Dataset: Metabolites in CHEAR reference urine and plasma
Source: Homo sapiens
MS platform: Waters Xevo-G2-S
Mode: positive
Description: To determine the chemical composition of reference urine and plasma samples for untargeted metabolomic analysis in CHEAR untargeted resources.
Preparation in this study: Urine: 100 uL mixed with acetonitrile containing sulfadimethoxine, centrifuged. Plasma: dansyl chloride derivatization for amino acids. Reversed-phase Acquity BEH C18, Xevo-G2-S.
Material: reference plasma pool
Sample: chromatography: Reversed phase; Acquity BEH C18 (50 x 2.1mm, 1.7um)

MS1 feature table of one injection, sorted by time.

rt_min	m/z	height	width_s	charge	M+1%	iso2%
9.04	193.048	1.6e2	15	-	-	-
9.04	278.644	1.5e2	12	-	-	-
9.04	1179.503	1.5e2	10	-	-	-
9.04	1178.465	1.5e2	4	-	-	-
9.04	1174.970	1.4e2	10	2	155	-
9.04	256.008	1.4e2	5	-	-	-
9.04	610.185	8.6e1	12	-	-	-
9.05	397.186	8.4e2	34	-	-	-
9.05	1114.571	6.5e2	3	-	-	-
9.05	1156.506	2.9e2	14	-	-	-
9.05	853.387	2.8e2	23	-	-	-
9.05	359.245	2.8e2	9	-	-	-
9.05	280.099	2.7e2	9	-	-	-
9.05	1135.559	2.2e2	16	-	-	-
9.05	557.206	1.2e2	6	-	-	-
9.05	465.166	1.1e2	4	-	-	-
9.05	556.139	1.1e2	11	-	-	-
9.07	199.178	2.8e2	23	-	-	-
9.07	125.987	1.3e2	20	-	-	-
9.07	409.209	1.2e2	12	-	-	-
9.09	172.979	1.2e2	27	-	-	-
9.10	1114.537	4.6e2	11	-	-	-
9.10	538.265	2.6e2	11	-	-	-
9.10	235.171	1.4e2	31	-	-	-
9.10	557.184	1.4e2	8	-	-	-
9.12	257.002	4.6e2	20	1	15	-
9.12	1149.501	4.0e2	14	-	-	-
9.12	556.126	1.1e2	8	-	-	-
9.12	1157.474	7.9e1	7	-	-	-
9.14	1112.467	3.0e2	9	-	-	-
9.14	306.105	1.5e2	7	-	-	-
9.14	1135.503	1.4e2	17	-	-	-
9.14	539.258	1.3e2	16	-	-	-
9.14	852.895	1.2e2	6	-	-	-
9.14	269.988	8.6e1	12	-	-	-
9.16	575.246	7.8e2	18	-	-	-
9.16	575.759	3.6e2	8	-	-	-
9.16	627.318	2.7e2	3	-	-	-
9.16	556.169	2.7e2	14	-	-	-
9.16	1178.516	2.5e2	6	-	-	-
9.16	595.244	1.6e2	6	-	-	-
9.16	581.266	1.2e2	17	-	-	-
9.16	81.521	9.1e1	16	-	-	-
9.16	1172.492	9.1e1	18	-	-	-
9.18	556.339	3.9e2	10	-	-	-
9.18	1156.523	2.3e2	9	1	53	-
9.18	120.084	1.4e2	13	-	-	-
9.18	580.238	1.1e2	7	-	-	-
9.18	1133.459	1.1e2	7	-	-	-
9.18	1136.534	9.9e1	8	-	-	-
9.18	167.012	9.4e1	6	-	-	-
9.18	170.101	8.3e1	7	-	-	-
9.19	1133.516	7.8e2	7	-	-	-
9.19	280.096	2.8e2	15	-	-	-
9.19	1155.470	1.7e2	10	-	-	-
9.19	556.362	1.6e2	7	-	-	-
9.19	1171.450	1.5e2	4	-	-	-
9.19	852.860	1.5e2	8	-	-	-
9.19	305.595	1.3e2	6	-	-	-
9.19	1111.663	8.4e1	10	-	-	-
9.21	594.196	1.3e2	12	-	-	-
9.21	125.989	1.2e2	9	-	-	-
9.21	393.221	1.1e2	7	-	-	-
9.21	398.185	9.9e1	5	-	-	-
9.21	1179.467	9.1e1	5	-	-	-
9.21	1166.447	9.1e1	10	-	-	-
9.21	1131.506	4.8e1	9	-	-	-
9.23	298.119	7.3e2	16	-	-	-
9.23	1165.467	2.2e2	10	-	-	-
9.23	1150.518	1.4e2	8	-	-	-
9.23	139.986	9.6e1	11	-	-	-
9.25	128.063	7.5e1	6	-	-	-
9.25	1178.541	7.3e1	7	-	-	-
9.25	1114.612	4.7e1	7	-	-	-
9.26	583.235	2.2e2	7	-	-	-
9.26	193.046	1.5e2	8	-	-	-
9.26	557.178	1.1e2	9	-	-	-
9.28	538.256	2.3e2	10	-	-	-
9.28	559.262	1.9e2	13	-	-	-
9.28	576.262	1.8e2	7	-	-	-
9.28	1136.558	7.7e1	13	-	-	-
9.30	191.052	3.2e2	7	-	-	-
9.32	257.015	3.2e2	10	-	-	-
9.32	578.305	1.4e2	7	-	-	-
9.32	1114.522	9.2e1	8	-	-	-
9.33	359.236	2.8e2	10	-	-	-
9.33	298.613	1.7e2	10	-	-	-
9.33	556.385	7.1e1	6	-	-	-
9.35	579.271	1.2e3	7	-	-	-
9.35	305.599	2.3e2	13	-	-	-
9.35	1164.493	2.0e2	7	-	-	-
9.35	595.219	1.4e2	8	-	-	-
9.35	1171.506	8.3e1	9	-	-	-
9.37	1168.474	1.3e2	7	-	-	-
9.37	1166.444	9.9e1	9	-	-	-
9.40	171.150	1.7e2	8	-	-	-
9.42	274.033	4.0e2	5	-	-	-
9.42	199.183	3.1e2	16	-	-	-
9.42	1155.491	2.3e2	7	-	-	-
9.42	393.212	2.2e2	5	-	-	-
